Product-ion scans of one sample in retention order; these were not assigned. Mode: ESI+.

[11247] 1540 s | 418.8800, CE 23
Peak	mass/charge	int
1	60.0300	156
2	80.9498	156
3	110.9626	160
4	149.8479	155
5	159.1211	153
6	202.0777	999
7	336.7641	191
8	397.9128	167

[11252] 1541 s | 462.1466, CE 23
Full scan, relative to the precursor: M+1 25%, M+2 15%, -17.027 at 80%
Peak	mass/charge	int
1	105.0156	602
2	162.1134	618
3	228.9648	999
4	291.1661	584

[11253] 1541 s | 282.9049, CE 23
Peak	mass/charge	int
1	103.0918	927
2	111.0975	922
3	111.9921	917
4	112.0709	910
5	165.8246	963
6	206.8295	999
7	270.8221	901

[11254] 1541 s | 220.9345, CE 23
Peak	mass/charge	int
1	90.9767	999
2	169.8150	246
3	171.8120	285

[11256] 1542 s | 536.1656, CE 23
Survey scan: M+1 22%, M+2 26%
Peak	mass/charge	int
1	88.9781	510
2	103.9558	551
3	140.1463	512
4	149.8767	535
5	160.8668	494
6	173.1452	540
7	281.0515	622
8	299.0613	999
9	431.3144	570
10	471.1104	575

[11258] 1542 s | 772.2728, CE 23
Peak	mass/charge	int
1	80.9480	390
2	107.1313	211
3	228.9575	690
4	228.9729	999
5	295.1036	248
6	597.7681	290
7	702.4088	260

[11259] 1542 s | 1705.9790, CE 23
Peak	mass/charge	int
1	162.8834	457
2	193.6076	451
3	200.7695	473
4	228.9650	999
5	260.9416	455
6	302.5655	456
7	649.7838	457
8	685.1204	451
9	969.6880	466
10	1021.2547	488

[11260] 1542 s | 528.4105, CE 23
Peak	mass/charge	int
1	202.0657	999
2	228.9623	473
3	257.2984	404
4	389.1280	410
5	491.8890	410

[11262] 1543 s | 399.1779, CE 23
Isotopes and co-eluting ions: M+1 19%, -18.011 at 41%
Peak	mass/charge	int
1	52.9334	22
2	184.0875	22
3	215.8690	22
4	228.9606	40
5	253.2385	23
6	303.9600	21
7	399.1775	999

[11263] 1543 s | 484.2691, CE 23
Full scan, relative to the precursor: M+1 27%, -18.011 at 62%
Peak	mass/charge	int
1	62.0459	263
2	69.9224	235
3	69.9248	238
4	289.0712	234
5	293.9200	266
6	301.3697	265
7	365.3994	258
8	425.8638	252
9	456.8240	231
10	484.2745	999

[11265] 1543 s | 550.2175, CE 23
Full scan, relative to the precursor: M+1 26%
Peak	mass/charge	int
1	178.2129	792
2	228.9632	999
3	383.1956	704
4	395.4039	648
5	443.4671	595

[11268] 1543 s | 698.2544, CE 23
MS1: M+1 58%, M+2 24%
Peak	mass/charge	int
1	103.9487	625
2	228.9617	999
3	239.0963	804
4	361.0640	746
5	658.2463	770

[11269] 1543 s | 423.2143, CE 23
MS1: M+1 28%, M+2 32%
Peak	mass/charge	int
1	83.0047	48
2	99.0871	51
3	116.0022	54
4	228.9688	115
5	329.0390	65
6	404.0629	52
7	423.2139	999

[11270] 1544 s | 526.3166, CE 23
Peak	mass/charge	int
1	118.9096	593
2	202.0890	999
3	228.9628	985
4	248.0737	681
5	284.7677	552
6	412.6535	600

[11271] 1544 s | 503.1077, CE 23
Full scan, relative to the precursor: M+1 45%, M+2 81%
Peak	mass/charge	int
1	72.9856	121
2	149.9939	148
3	228.9697	999
4	281.0510	155
5	299.0620	299
6	415.0358	181
7	496.2698	136

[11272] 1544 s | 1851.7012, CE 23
Peak	mass/charge	int
1	183.4438	708
2	194.7128	775
3	195.3645	673
4	202.0890	999
5	285.5308	650
6	369.5514	736
7	954.8179	752
8	1321.8245	773
9	1356.2026	710
10	1528.1145	848

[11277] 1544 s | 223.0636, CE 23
Peak	mass/charge	int
1	85.0027	211
2	99.0298	233
3	143.1631	276
4	185.9870	208
5	202.0658	341
6	223.0636	999

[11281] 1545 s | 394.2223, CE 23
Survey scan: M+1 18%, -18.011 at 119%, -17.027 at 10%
Peak	mass/charge	int
1	55.0560	601
2	57.9975	586
3	144.1815	582
4	202.0890	999
5	208.0032	638
6	228.9620	781
7	240.9572	541
8	266.8160	562
9	306.2699	531
10	328.8721	608

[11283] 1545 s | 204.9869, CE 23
Peak	mass/charge	int
1	88.9781	171
2	204.9868	999

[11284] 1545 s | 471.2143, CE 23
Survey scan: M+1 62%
Peak	mass/charge	int
1	54.0101	127
2	69.8817	123
3	81.0830	144
4	161.9465	133
5	182.2145	141
6	374.8928	123
7	471.2144	999

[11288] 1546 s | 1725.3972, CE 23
Peak	mass/charge	int
1	182.2453	763
2	297.8529	730
3	303.8605	854
4	361.5709	812
5	482.6512	927
6	611.3316	783
7	624.6700	757
8	784.5494	869
9	794.6998	999
10	903.6375	888

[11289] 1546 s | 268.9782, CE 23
Peak	mass/charge	int
1	86.0947	999
2	99.0640	797
3	107.0535	907
4	228.9697	866

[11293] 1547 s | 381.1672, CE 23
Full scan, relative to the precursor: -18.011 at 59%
Peak	mass/charge	int
1	83.0848	64
2	202.0889	128
3	228.9693	95
4	381.1671	999

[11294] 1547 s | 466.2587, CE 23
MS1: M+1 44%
Peak	mass/charge	int
1	168.0672	717
2	223.1172	782
3	228.9588	999
4	357.8999	729
5	384.0374	669

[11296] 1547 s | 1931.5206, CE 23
Peak	mass/charge	int
1	150.2944	824
2	153.7105	801
3	257.3478	892
4	269.5022	999
5	395.7114	774
6	510.7934	768
7	564.9273	817
8	591.4855	824
9	789.5715	816
10	923.2078	883

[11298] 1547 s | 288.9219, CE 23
Peak	mass/charge	int
1	90.9767	627
2	202.0657	999
3	228.9670	857

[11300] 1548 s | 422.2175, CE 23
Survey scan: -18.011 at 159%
Peak	mass/charge	int
1	275.2016	833
2	302.0631	775
3	314.1062	999
4	380.1731	794

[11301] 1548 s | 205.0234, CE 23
Peak	mass/charge	int
1	47.0340	86
2	48.0118	87
3	84.9162	87
4	88.9781	214
5	104.0761	89
6	168.1638	88
7	205.0229	999

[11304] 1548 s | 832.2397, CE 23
Peak	mass/charge	int
1	89.8828	98
2	228.9622	148
3	239.0956	140
4	281.0514	178
5	299.0613	146
6	355.0693	999
7	415.0366	105
8	429.0889	132
9	723.8935	94
10	773.1786	93

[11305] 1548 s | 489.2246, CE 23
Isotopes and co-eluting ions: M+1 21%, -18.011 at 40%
Peak	mass/charge	int
1	228.9702	116
2	245.1744	55
3	290.9304	51
4	317.8439	61
5	433.4684	64
6	489.2247	999

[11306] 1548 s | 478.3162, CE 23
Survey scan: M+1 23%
Peak	mass/charge	int
1	88.0647	876
2	88.9782	999
3	177.1322	838
4	317.6909	941

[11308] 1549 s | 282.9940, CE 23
Peak	mass/charge	int
1	54.9306	972
2	56.7527	873
3	79.5604	870
4	87.2318	844
5	94.2922	999
6	114.5839	871
7	122.9323	793
8	130.6603	795
9	161.8993	769
10	213.2841	856

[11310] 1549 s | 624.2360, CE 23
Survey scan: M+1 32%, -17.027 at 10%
Peak	mass/charge	int
1	75.9001	775
2	157.1214	791
3	227.0953	898
4	312.8922	887
5	523.2000	999

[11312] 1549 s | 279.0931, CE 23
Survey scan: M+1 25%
Peak	mass/charge	int
1	51.8976	44
2	54.0437	51
3	169.9729	50
4	182.0847	48
5	203.0708	44
6	223.7832	49
7	228.9659	274
8	279.0934	999

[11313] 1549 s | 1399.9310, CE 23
Peak	mass/charge	int
1	228.9626	999
2	228.9752	245
3	232.8372	217
4	354.4185	205
5	516.8959	282
6	550.1544	223
7	726.3275	253
8	914.2468	238

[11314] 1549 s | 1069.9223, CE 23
Peak	mass/charge	int
1	121.1434	935
2	138.9997	896
3	156.8500	848
4	629.5920	999

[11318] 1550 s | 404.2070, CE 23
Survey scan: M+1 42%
Peak	mass/charge	int
1	74.0634	423
2	103.1190	469
3	187.0521	541
4	228.9640	999
5	299.2305	533
6	302.8648	486

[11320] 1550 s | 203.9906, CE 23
Peak	mass/charge	int
1	48.0039	197
2	54.0666	167
3	88.9780	191
4	158.0080	180
5	203.9906	999

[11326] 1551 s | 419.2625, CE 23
Peak	mass/charge	int
1	80.0264	835
2	97.9023	814
3	107.9089	832
4	228.9657	999
5	268.9616	738
6	377.6792	942
7	378.3300	875

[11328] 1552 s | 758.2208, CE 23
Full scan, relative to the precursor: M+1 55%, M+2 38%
Peak	mass/charge	int
1	221.0847	143
2	239.0953	193
3	281.0514	321
4	299.0616	999
5	341.0172	123
6	355.0692	329
7	359.0279	351
8	415.0369	283
9	429.0888	582
10	503.1072	488

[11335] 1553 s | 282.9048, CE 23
Peak	mass/charge	int
1	54.0804	533
2	67.8921	434
3	202.0658	999

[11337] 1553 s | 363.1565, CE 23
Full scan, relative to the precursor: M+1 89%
Peak	mass/charge	int
1	64.9295	171
2	88.9410	209
3	89.9441	173
4	111.8802	168
5	138.1548	218
6	169.8564	205
7	233.0554	211
8	282.1871	209
9	284.8780	170
10	363.1565	999

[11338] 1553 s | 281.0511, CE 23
Peak	mass/charge	int
1	69.0013	380
2	114.0475	365
3	120.9587	391
4	141.0431	445
5	157.9764	336
6	165.8289	390
7	202.0891	678
8	281.0514	999

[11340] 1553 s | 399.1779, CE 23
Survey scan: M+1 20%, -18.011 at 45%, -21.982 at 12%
Peak	mass/charge	int
1	65.0884	21
2	273.0409	19
3	287.3561	19
4	305.7527	20
5	372.9396	19
6	385.8507	22
7	399.1777	999

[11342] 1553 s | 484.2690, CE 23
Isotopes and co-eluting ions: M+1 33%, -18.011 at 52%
Peak	mass/charge	int
1	168.0803	303
2	200.9075	265
3	202.0889	473
4	228.9631	569
5	268.7733	275
6	484.2762	999

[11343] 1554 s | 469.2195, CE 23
Peak	mass/charge	int
1	177.9094	221
2	183.2005	235
3	197.8577	218
4	228.9596	999
5	228.9757	492
6	469.2200	968

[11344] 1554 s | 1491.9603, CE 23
Peak	mass/charge	int
1	169.0579	149
2	202.0778	999
3	275.2672	172
4	948.6682	188
5	1181.6005	198

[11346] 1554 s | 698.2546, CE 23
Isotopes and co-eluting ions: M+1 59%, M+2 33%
Peak	mass/charge	int
1	80.9478	186
2	143.0386	176
3	153.0647	172
4	177.9494	170
5	202.0777	999
6	228.9639	385
7	383.4453	186
8	401.9806	172
9	415.3849	179
10	629.2754	201

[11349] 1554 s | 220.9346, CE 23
Peak	mass/charge	int
1	90.9768	604
2	202.0779	999

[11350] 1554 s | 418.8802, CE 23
Peak	mass/charge	int
1	146.0250	206
2	202.0780	999
3	203.0815	162
4	332.3891	181
5	387.6520	178

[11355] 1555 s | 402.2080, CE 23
Peak	mass/charge	int
1	50.2037	231
2	53.5291	206
3	63.2147	215
4	66.8789	246
5	81.5181	225
6	88.9783	289
7	141.4798	245
8	202.0780	999
9	238.7109	249
10	325.8936	221

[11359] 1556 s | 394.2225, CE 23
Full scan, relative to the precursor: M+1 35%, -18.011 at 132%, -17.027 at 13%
Peak	mass/charge	int
1	50.9026	167
2	67.0399	178
3	80.1107	199
4	113.0750	170
5	143.1126	163
6	148.8640	192
7	202.0779	999
8	228.9641	282
9	281.7566	179
10	318.0210	165

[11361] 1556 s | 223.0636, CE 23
Peak	mass/charge	int
1	202.0780	999
2	223.0636	908

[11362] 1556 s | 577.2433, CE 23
Peak	mass/charge	int
1	61.6492	180
2	69.9612	202
3	71.6117	157
4	71.8013	181
5	84.3127	202
6	84.5012	193
7	119.4666	177
8	133.7055	174
9	202.0779	999
10	434.9047	214

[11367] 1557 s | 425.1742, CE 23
Peak	mass/charge	int
1	88.9780	449
2	148.0274	321
3	221.7996	379
4	228.9597	403
5	228.9716	449
6	242.8885	387
7	425.1746	999

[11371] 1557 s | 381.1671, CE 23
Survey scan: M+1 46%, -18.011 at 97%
Peak	mass/charge	int
1	97.8632	50
2	140.0955	50
3	228.9598	49
4	262.0226	51
5	381.1674	999

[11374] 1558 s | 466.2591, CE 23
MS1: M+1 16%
Peak	mass/charge	int
1	71.9815	926
2	80.9257	846
3	127.0376	899
4	140.8137	872
5	148.1963	912
6	176.1722	871
7	228.9649	999
8	301.3393	854
9	360.1589	846

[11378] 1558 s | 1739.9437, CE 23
Peak	mass/charge	int
1	153.2465	778
2	160.1040	838
3	228.9678	999
4	321.3905	794
5	412.4734	796
6	427.3889	782
7	574.9646	824
8	1004.3028	872
9	1329.3792	885
10	1371.3103	890

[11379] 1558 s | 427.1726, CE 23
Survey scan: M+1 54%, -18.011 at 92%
Peak	mass/charge	int
1	108.0451	218
2	124.9005	253
3	228.9682	337
4	249.8592	217
5	427.1735	999

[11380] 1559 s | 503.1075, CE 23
Peak	mass/charge	int
1	67.0543	354
2	109.8591	362
3	149.0450	614
4	241.0847	387
5	281.0510	399
6	299.0616	999
7	306.7995	372
8	359.0289	518
9	386.7637	371
10	415.0356	463

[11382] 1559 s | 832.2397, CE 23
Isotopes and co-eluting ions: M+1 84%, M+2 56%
Peak	mass/charge	int
1	202.0889	177
2	221.0843	159
3	228.9654	204
4	239.0957	201
5	281.0516	119
6	293.7979	106
7	299.0613	333
8	355.0703	999
9	415.0375	174
10	429.0869	129

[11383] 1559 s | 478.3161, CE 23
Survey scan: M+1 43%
Peak	mass/charge	int
1	94.9913	472
2	125.8643	497
3	126.8473	480
4	202.0891	999
5	228.9619	861
6	306.2783	667
7	322.8239	477
8	364.3311	512
9	393.9450	509
10	465.2933	565

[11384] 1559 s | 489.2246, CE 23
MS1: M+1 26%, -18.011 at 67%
Peak	mass/charge	int
1	73.9511	50
2	90.0166	51
3	127.1358	50
4	167.0510	55
5	199.1449	54
6	228.9659	86
7	489.2244	999

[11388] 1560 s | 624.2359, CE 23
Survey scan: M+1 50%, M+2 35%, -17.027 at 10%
Peak	mass/charge	int
1	102.2824	999
2	103.9832	963
3	129.0594	811
4	199.7939	951
5	252.5463	859

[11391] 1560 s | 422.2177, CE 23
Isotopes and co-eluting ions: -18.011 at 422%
Peak	mass/charge	int
1	72.0707	502
2	77.8837	454
3	88.0690	510
4	89.0578	497
5	161.0399	478
6	202.0657	819
7	228.9675	999
8	272.0693	591
9	377.8970	519

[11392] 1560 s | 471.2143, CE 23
Peak	mass/charge	int
1	55.0317	146
2	69.9389	143
3	209.9210	138
4	453.6752	148
5	471.2144	999

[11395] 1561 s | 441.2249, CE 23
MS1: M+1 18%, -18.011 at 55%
Peak	mass/charge	int
1	54.0271	41
2	164.0676	31
3	202.0890	53
4	228.9694	40
5	273.3329	32
6	361.7198	31
7	441.2245	999

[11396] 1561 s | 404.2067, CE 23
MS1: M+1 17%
Peak	mass/charge	int
1	86.0259	448
2	91.1202	512
3	202.0889	999
4	228.9657	805
5	245.2076	548
6	354.8202	492

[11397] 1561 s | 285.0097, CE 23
Peak	mass/charge	int
1	153.1615	332
2	228.9651	999
3	281.8598	358

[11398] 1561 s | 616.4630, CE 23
Peak	mass/charge	int
1	202.0889	999
2	228.9652	732
3	246.8354	543
4	296.9322	619
5	448.0669	593

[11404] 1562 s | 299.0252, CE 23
Peak	mass/charge	int
1	148.8517	545
2	163.8915	550
3	225.1269	999
4	227.0458	527
5	295.0700	599

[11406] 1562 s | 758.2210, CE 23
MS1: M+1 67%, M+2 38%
Peak	mass/charge	int
1	149.0450	112
2	221.0848	163
3	239.0945	122
4	281.0510	373
5	299.0615	999
6	355.0693	463
7	359.0286	384
8	415.0363	324
9	429.0885	520
10	503.1063	444

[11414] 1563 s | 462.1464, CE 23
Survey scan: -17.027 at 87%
Peak	mass/charge	int
1	58.0643	899
2	93.9427	991
3	129.1074	999
4	135.9889	789
5	186.0769	853
6	205.1488	936
7	228.9652	884
8	267.7157	771

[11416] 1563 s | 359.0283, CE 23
Peak	mass/charge	int
1	83.0436	520
2	166.9518	544
3	196.8556	503
4	202.0656	999
5	250.7241	523

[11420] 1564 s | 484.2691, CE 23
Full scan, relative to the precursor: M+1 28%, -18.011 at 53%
Peak	mass/charge	int
1	202.0891	710
2	216.2660	405
3	221.9018	440
4	228.9625	557
5	284.8483	406
6	312.2672	399
7	344.7243	357
8	354.2025	373
9	484.2750	999

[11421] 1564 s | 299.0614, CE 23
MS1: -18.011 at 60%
Peak	mass/charge	int
1	56.0270	323
2	73.9363	312
3	79.8758	303
4	109.0109	320
5	225.1276	401
6	228.9696	999

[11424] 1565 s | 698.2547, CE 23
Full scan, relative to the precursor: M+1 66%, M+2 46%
Peak	mass/charge	int
1	88.9784	800
2	115.1036	546
3	228.9700	999
4	255.2647	563

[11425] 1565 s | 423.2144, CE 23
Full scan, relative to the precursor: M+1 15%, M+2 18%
Peak	mass/charge	int
1	235.8314	47
2	326.1644	59
3	423.2133	999

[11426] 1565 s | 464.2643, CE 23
Peak	mass/charge	int
1	202.0889	999
2	247.1195	452
3	326.7617	549
4	376.8492	440

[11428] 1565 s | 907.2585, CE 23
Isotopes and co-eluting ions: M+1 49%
Peak	mass/charge	int
1	107.9669	860
2	228.9628	744
3	355.0692	999
4	693.7372	829
5	708.4460	657
6	817.1552	616

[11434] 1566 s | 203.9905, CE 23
Peak	mass/charge	int
1	68.0686	130
2	76.9958	111
3	88.9783	145
4	106.0735	109
5	119.0404	110
6	203.9904	999

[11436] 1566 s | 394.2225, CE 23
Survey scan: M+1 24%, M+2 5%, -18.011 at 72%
Peak	mass/charge	int
1	65.0935	621
2	175.9161	533
3	202.0889	999
4	228.9679	807
5	276.8636	570
6	376.6805	563
7	389.8232	519

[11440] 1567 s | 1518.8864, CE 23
Peak	mass/charge	int
1	188.7593	814
2	338.1555	894
3	352.4220	999
4	455.1897	919

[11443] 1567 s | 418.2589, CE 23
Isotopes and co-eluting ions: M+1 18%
Peak	mass/charge	int
1	60.9096	455
2	64.0422	481
3	202.0890	999
4	228.9652	665
5	285.1667	498

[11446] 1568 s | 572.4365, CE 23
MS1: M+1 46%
Peak	mass/charge	int
1	133.0871	999
2	178.8127	895
3	319.0887	828
4	322.7715	822
5	563.2357	911

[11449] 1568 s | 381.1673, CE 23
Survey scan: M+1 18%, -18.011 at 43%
Peak	mass/charge	int
1	68.9237	57
2	89.0445	53
3	128.1268	55
4	195.0443	56
5	228.9591	74
6	228.9709	99
7	312.8744	54
8	367.3074	58
9	381.1676	999

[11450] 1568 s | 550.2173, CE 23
Peak	mass/charge	int
1	88.9783	326
2	209.1385	289
3	217.2377	332
4	228.9685	999
5	464.3235	333

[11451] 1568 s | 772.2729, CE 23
Peak	mass/charge	int
1	82.0295	437
2	119.0795	388
3	162.8985	415
4	167.9183	427
5	228.9683	999
6	504.7759	445
7	724.3768	476

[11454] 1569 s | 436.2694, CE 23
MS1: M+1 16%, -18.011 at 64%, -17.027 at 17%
Peak	mass/charge	int
1	66.9331	595
2	118.1009	677
3	137.0140	573
4	169.8843	570
5	228.9667	999

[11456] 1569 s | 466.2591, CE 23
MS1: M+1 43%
Peak	mass/charge	int
1	51.9872	474
2	52.0321	468
3	182.0302	530
4	210.2191	416
5	228.9626	999
6	263.7598	425
7	316.0848	443
8	332.7527	398
9	446.9526	448

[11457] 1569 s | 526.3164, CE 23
Peak	mass/charge	int
1	60.6873	751
2	82.9598	862
3	88.9778	996
4	97.5201	775
5	104.2599	849
6	104.6416	849
7	184.3531	999
8	265.5337	789
9	285.6266	735
10	341.6355	796

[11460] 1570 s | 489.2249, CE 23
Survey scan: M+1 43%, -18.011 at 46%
Peak	mass/charge	int
1	66.0238	59
2	85.9069	66
3	169.0326	57
4	202.0778	316
5	228.9679	121
6	489.2249	999

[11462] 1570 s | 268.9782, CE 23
Peak	mass/charge	int
1	143.0015	221
2	167.9329	176
3	202.0778	999
4	228.9679	188

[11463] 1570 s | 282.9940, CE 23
Peak	mass/charge	int
1	105.0513	176
2	202.0785	999
3	232.0344	205

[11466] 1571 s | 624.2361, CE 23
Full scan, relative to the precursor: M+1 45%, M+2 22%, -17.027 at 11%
Peak	mass/charge	int
1	144.0255	176
2	202.0780	999
3	261.7692	202
4	315.0135	212
5	315.0396	167
6	327.7162	183
7	333.6780	193
8	382.7907	199
9	392.3446	185
10	394.0521	207

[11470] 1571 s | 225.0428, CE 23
Peak	mass/charge	int
1	71.8953	169
2	202.0774	999
3	218.2776	172
4	225.0434	808

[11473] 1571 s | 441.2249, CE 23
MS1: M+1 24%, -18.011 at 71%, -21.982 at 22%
Peak	mass/charge	int
1	69.8891	32
2	77.0979	32
3	96.9562	32
4	100.8560	28
5	202.0777	185
6	228.9650	54
7	359.7891	37
8	441.2246	999

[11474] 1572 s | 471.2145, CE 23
Peak	mass/charge	int
1	102.9026	118
2	122.1020	130
3	189.0452	138
4	198.1930	153
5	202.0776	736
6	471.2135	999

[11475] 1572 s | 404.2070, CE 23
Peak	mass/charge	int
1	97.9182	190
2	202.0780	999
3	206.1942	231
4	229.0051	186
5	248.2988	189
6	264.9381	197
7	278.2049	186

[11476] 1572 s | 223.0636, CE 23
Peak	mass/charge	int
1	82.9902	172
2	202.0776	873
3	223.0632	999

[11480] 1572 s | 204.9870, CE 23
Peak	mass/charge	int
1	62.9940	143
2	86.0314	138
3	88.9781	339
4	94.9056	130
5	100.1111	115
6	202.0658	281
7	204.9866	999

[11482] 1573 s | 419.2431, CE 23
Peak	mass/charge	int
1	87.9747	769
2	137.8849	790
3	141.8389	999
4	406.3017	846

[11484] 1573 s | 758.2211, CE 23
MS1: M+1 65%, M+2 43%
Peak	mass/charge	int
1	221.0847	148
2	239.0955	157
3	281.0510	328
4	299.0617	999
5	341.0178	120
6	355.0697	355
7	359.0287	292
8	415.0371	404
9	429.0888	663
10	503.1077	521

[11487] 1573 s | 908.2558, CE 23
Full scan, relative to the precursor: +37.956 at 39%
Peak	mass/charge	int
1	205.1453	371
2	228.9642	999
3	293.3376	455
4	689.5693	463
5	690.5550	518

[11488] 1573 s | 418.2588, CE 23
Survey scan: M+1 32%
Peak	mass/charge	int
1	62.0229	859
2	85.9596	848
3	92.9465	794
4	99.0930	738
5	128.9618	885
6	155.9998	857
7	212.8287	999
8	218.8865	768
9	228.9678	770

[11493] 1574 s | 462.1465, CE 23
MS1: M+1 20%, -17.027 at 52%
Peak	mass/charge	int
1	82.1184	657
2	114.8749	690
3	120.0916	667
4	137.9947	671
5	181.1395	694
6	228.9660	999

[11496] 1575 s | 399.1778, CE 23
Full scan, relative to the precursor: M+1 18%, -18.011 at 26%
Peak	mass/charge	int
1	59.8942	18
2	59.9273	17
3	69.8991	19
4	88.9784	28
5	107.1468	20
6	164.9432	19
7	271.2251	20
8	338.3988	18
9	399.1775	999

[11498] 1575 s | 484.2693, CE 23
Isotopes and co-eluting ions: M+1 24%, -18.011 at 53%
Peak	mass/charge	int
1	61.8853	220
2	156.9368	233
3	210.1938	233
4	220.0691	233
5	228.9642	301
6	233.0943	272
7	248.7562	290
8	305.3407	260
9	411.3870	241
10	484.2754	999

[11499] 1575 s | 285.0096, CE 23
Peak	mass/charge	int
1	57.1063	912
2	83.4971	999
3	100.1260	872
4	101.2909	975
5	127.5905	935

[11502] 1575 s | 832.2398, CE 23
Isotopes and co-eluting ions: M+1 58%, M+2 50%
Peak	mass/charge	int
1	202.0890	127
2	239.0956	163
3	281.0504	146
4	295.1023	102
5	299.0623	261
6	355.0700	999
7	359.0298	88
8	415.0377	102
9	429.0865	131
10	723.2592	88

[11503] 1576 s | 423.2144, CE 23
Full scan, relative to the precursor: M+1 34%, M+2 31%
Peak	mass/charge	int
1	62.0040	42
2	70.0887	43
3	80.9527	42
4	228.9687	135
5	256.0862	42
6	423.2137	999

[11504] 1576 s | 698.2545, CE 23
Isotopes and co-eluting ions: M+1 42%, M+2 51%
Peak	mass/charge	int
1	77.9717	484
2	202.0891	999
3	221.0845	535
4	369.1230	645
5	408.6709	471
6	456.5236	484
7	527.7179	572

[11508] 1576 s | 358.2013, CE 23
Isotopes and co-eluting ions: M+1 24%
Peak	mass/charge	int
1	85.9214	758
2	123.9472	844
3	139.0487	816
4	140.0266	753
5	228.9671	999
6	259.7419	889
7	331.1035	868
8	349.0832	754

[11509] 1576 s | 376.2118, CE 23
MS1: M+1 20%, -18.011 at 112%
Peak	mass/charge	int
1	109.9745	879
2	157.1524	999
3	221.9207	956
4	228.9702	886
5	361.2890	917
6	367.8087	841

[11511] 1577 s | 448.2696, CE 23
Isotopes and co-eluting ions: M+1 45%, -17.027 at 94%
Peak	mass/charge	int
1	69.9212	630
2	202.0890	999
3	228.9696	950
4	259.7294	741
5	302.9962	667
6	307.9377	629

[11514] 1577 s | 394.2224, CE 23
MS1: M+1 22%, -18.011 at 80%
Peak	mass/charge	int
1	53.5303	885
2	57.3089	831
3	57.4899	846
4	75.6528	999
5	91.1411	771
6	105.2098	865
7	106.2426	936
8	111.4778	759
9	353.7928	981

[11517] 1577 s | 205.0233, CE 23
Peak	mass/charge	int
1	59.0830	88
2	88.9782	178
3	177.9691	84
4	205.0230	999

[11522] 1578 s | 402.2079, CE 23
Peak	mass/charge	int
1	140.1590	540
2	174.8076	494
3	228.9585	948
4	228.9709	999
5	339.4181	512

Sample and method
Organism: Homo sapiens
MS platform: Thermo Orbitrap Exploris 240
Strain: HFF-hTERT fibroblasts
Material: cultured fibroblast cells
Treatment: mock infection
Time: 48 hours post infection
Sample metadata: infection status: Uninfected
Project: Measuring PC synthesis via Land Cycle in HCMV infected fibroblasts using labeled LPC(17:0).
Accession: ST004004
